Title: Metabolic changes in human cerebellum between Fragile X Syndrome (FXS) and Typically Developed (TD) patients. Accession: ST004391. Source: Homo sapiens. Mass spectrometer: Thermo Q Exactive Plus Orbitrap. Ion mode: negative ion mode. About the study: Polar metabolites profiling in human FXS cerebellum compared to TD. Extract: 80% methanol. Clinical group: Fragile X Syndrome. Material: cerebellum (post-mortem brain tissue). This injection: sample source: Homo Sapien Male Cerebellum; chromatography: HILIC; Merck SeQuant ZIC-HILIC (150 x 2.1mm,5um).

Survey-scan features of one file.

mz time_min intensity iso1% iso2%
484.999 9.78 4.3e4 - -
484.000 9.78 4.3e4 - -
253.984 9.78 4.2e4 - -
217.012 9.78 3.5e4 - -
437.022 9.78 3.4e4 11 36
481.001 9.78 3.0e4 10 80
318.974 9.78 2.9e4 - -
193.035 9.78 2.9e4 - -
219.048 9.78 2.8e4 - -
486.001 9.78 2.8e4 - -
334.948 9.78 2.8e4 - -
225.089 9.78 2.5e4 - -
127.039 9.78 2.3e4 - -
154.061 9.78 2.2e4 - -
126.030 9.78 2.2e4 - -
156.066 9.78 2.2e4 - -
275.966 9.78 1.9e4 - -
252.986 9.78 5.9e4 - -
487.000 9.78 5.5e4 19 42
415.029 9.78 4.2e4 15 -
299.015 9.80 1.4e5 9 -
277.033 9.80 1.4e5 - -
276.987 9.80 1.3e5 10 12
99.925 9.80 1.2e5 - -
231.098 9.80 6.4e4 - -
332.953 9.80 6.1e4 - -
196.903 9.80 6.0e4 - -
318.948 9.80 3.9e4 16 42
276.964 9.80 3.6e4 - -
82.953 9.80 3.3e4 - -
113.034 9.80 3.1e4 - -
126.055 9.80 3.0e4 - -
326.949 9.80 2.7e4 - -
174.040 9.80 2.4e4 - -
254.982 9.80 2.2e4 - -
220.101 9.80 2.2e4 - -
241.018 9.80 2.0e4 - -
192.911 9.83 7.5e4 - -
116.923 9.83 5.0e4 - -
320.997 9.83 4.5e4 - -
354.935 9.83 3.7e4 - -
260.125 9.83 3.2e4 - -
302.147 9.83 3.1e4 - -
116.006 9.83 2.2e4 - -
100.932 9.83 2.0e4 - -
314.989 9.83 1.9e4 - -
116.931 9.85 5.3e4 - -
140.071 9.85 2.9e4 - -
122.032 9.85 2.3e4 - -
259.023 9.88 1.2e5 - -
232.939 9.88 1.1e5 - -
215.936 9.88 3.0e4 - -
107.049 9.88 2.4e4 - -
196.909 9.88 2.1e4 - -
445.054 9.88 1.1e5 12 4
166.956 9.90 2.0e4 - -
101.034 9.93 2.3e4 - -
189.051 9.93 2.3e4 - -
181.946 9.93 2.1e4 - -
161.913 9.95 1.4e5 - -
289.033 9.95 1.1e5 8 -
216.928 9.95 9.1e4 - -
194.946 9.95 7.9e4 - -
274.141 9.95 5.0e4 18 -
176.935 9.95 4.7e4 - -
136.050 9.95 4.3e4 - -
178.883 9.95 3.5e4 - -
92.024 9.95 3.4e4 - -
110.024 9.95 2.5e4 - -
174.946 9.95 2.4e4 - -
198.917 9.95 2.3e4 - -
288.977 9.95 1.9e4 - -
272.883 9.98 5.6e4 - -
203.067 9.98 3.3e4 - -
314.906 9.98 2.2e4 - -
132.056 10.00 1.7e5 - -
130.040 10.00 7.7e4 - -
148.051 10.00 7.0e4 - -
121.051 10.00 5.7e4 - -
120.056 10.00 5.4e4 - -
105.045 10.00 4.7e4 - -
308.058 10.00 3.8e4 - -
162.066 10.00 2.9e4 - -
250.856 10.00 2.7e4 - -
174.917 10.00 2.6e4 - -
286.013 10.00 2.4e4 - -
225.089 10.00 2.2e4 - -
111.044 10.00 2.1e4 - -
158.943 10.02 5.9e4 - -
171.897 10.02 2.6e4 - -
180.951 10.02 2.1e4 - -
115.039 10.05 1.2e5 - -
170.899 10.05 1.1e5 - -
214.879 10.05 4.6e4 - -
236.887 10.05 3.6e4 - -
270.825 10.05 2.8e4 - -
226.844 10.05 2.1e4 - -
118.950 10.07 5.9e4 - -
116.932 10.07 3.2e4 - -
272.848 10.07 3.1e4 - -
